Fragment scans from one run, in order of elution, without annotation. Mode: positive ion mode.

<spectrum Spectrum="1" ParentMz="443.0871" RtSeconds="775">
<masses>315.1932 316.1947 317.1420 407.3083 409.2780 423.2905 424.3255 425.2851 426.2604</masses>
<heights>1.000 0.287 0.051 0.058 0.042 0.134 0.078 0.432 0.110</heights>
</spectrum>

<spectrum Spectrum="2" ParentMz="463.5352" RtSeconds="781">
<masses>194.1180 250.0406 302.9912 355.1652 356.1885 385.2376 391.2721 407.2181 445.0647 445.3208 446.3849 447.2710</masses>
<heights>0.126 0.041 0.043 1.000 0.276 0.049 0.061 0.068 0.069 0.134 0.055 0.077</heights>
</spectrum>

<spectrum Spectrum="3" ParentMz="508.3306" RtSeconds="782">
<masses>396.1628 397.1760 398.2122 463.2166 477.2106 493.3442</masses>
<heights>1.000 0.205 0.065 0.061 0.070 0.102</heights>
</spectrum>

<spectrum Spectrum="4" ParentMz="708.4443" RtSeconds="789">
<masses>396.2165 412.2175 430.2184 431.2827 442.2743 460.2475 461.2610 590.3177 607.2688 663.3558 664.3843 669.4222 678.3580 679.3309 688.3531 690.3404 691.4310 706.3905</masses>
<heights>0.356 0.219 0.236 0.105 0.279 0.556 0.096 0.109 0.103 0.243 0.152 0.129 1.000 0.388 0.212 0.241 0.160 0.244</heights>
</spectrum>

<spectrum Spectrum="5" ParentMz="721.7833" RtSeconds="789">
<masses>350.1447 397.2344 398.2050 399.2255 504.3356 561.2865 591.2479 605.2589 675.3491 677.4251 702.3886 703.2151 704.4516 719.4838</masses>
<heights>0.043 1.000 0.145 0.050 0.047 0.043 0.073 0.057 0.088 0.041 0.051 0.057 0.045 0.601</heights>
</spectrum>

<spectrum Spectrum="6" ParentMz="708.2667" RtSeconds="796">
<masses>396.2021 397.2020 410.2050 460.2472 607.2883 663.3348 664.3873 669.4096 670.4267 671.4664 678.3336 688.3641 689.4582 690.4263 691.3580 693.2604 694.3351 706.3866</masses>
<heights>0.400 0.241 0.136 0.248 0.228 0.791 0.497 0.714 1.000 0.213 0.297 0.505 0.251 0.284 0.210 0.380 0.159 0.958</heights>
</spectrum>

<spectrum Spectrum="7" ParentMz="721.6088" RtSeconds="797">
<masses>397.2566 398.3021 399.2701 533.3203 559.4252 603.4036 631.3544 675.2954 676.3425 685.4199 687.4286 701.4243 702.4208 703.4161 704.2747 719.4382</masses>
<heights>1.000 0.189 0.057 0.043 0.044 0.069 0.046 0.080 0.069 0.041 0.051 0.089 0.050 0.090 0.080 0.216</heights>
</spectrum>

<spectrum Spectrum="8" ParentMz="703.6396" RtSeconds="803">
<masses>335.2449 391.2715 463.2640 475.2531 502.3736 515.2895 527.3369 585.3201 597.3186 598.2854 603.3089 615.3203 616.2888 667.3763 685.4169 686.3491</masses>
<heights>0.061 0.063 0.063 0.046 0.098 0.108 0.042 0.181 0.114 0.074 0.049 1.000 0.365 0.089 0.292 0.139</heights>
</spectrum>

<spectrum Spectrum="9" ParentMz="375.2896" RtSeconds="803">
<masses>157.1554 175.2239 195.1156 209.0862 211.1030 221.1195 223.0970 249.1317 250.1615 251.1478 252.1814 263.1524 277.1691 291.2068 305.1885 346.1803 356.1974 357.2321</masses>
<heights>0.106 0.079 0.067 0.155 0.063 0.060 0.282 1.000 0.356 0.706 0.110 0.145 0.224 0.098 0.092 0.087 0.492 0.084</heights>
</spectrum>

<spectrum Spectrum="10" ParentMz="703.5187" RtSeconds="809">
<masses>335.2300 367.2372 391.2200 463.2487 475.2487 502.2458 503.3147 531.3196 585.3009 597.3832 615.3191 616.2980 643.3431 657.3666 683.3369 685.4128 686.3488 701.3466</masses>
<heights>0.129 0.121 0.121 0.129 0.213 0.174 0.148 0.142 0.158 0.134 1.000 0.361 0.124 0.136 0.128 0.639 0.242 0.119</heights>
</spectrum>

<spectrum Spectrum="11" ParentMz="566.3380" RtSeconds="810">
<masses>295.1316 341.3327 342.3781 360.8242 386.2703 386.6900 387.2066 387.7237 388.2105 388.6985 436.1631 466.1942 489.1873 493.3897 508.1324 509.2705 521.3031 551.2885</masses>
<heights>0.048 0.511 0.116 0.043 0.043 0.043 1.000 0.523 0.327 0.203 0.043 0.058 0.056 0.044 0.063 0.075 0.057 0.120</heights>
</spectrum>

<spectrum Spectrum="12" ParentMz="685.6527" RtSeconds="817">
<masses>335.1884 347.1498 349.1735 391.2016 403.2399 405.2243 516.2561 517.3853 545.2559 559.3007 597.3121 598.2698 639.2033 666.3351 667.3586 668.4279 669.4355 683.4145</masses>
<heights>0.145 0.240 0.232 0.150 0.389 0.185 0.294 0.163 0.250 0.138 1.000 0.360 0.145 0.252 0.661 0.568 0.254 0.407</heights>
</spectrum>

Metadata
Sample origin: Fungi
MS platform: amaZon X
Preparation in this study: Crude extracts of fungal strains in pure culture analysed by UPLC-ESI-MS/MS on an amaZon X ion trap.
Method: UPLC-ESI-MS/MS, amaZon X
Setting: root endosphere isolate
Material: crude extract of pure fungal culture
Project: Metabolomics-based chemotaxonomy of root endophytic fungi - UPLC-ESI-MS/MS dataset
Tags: Endophytes, Fungi
MassIVE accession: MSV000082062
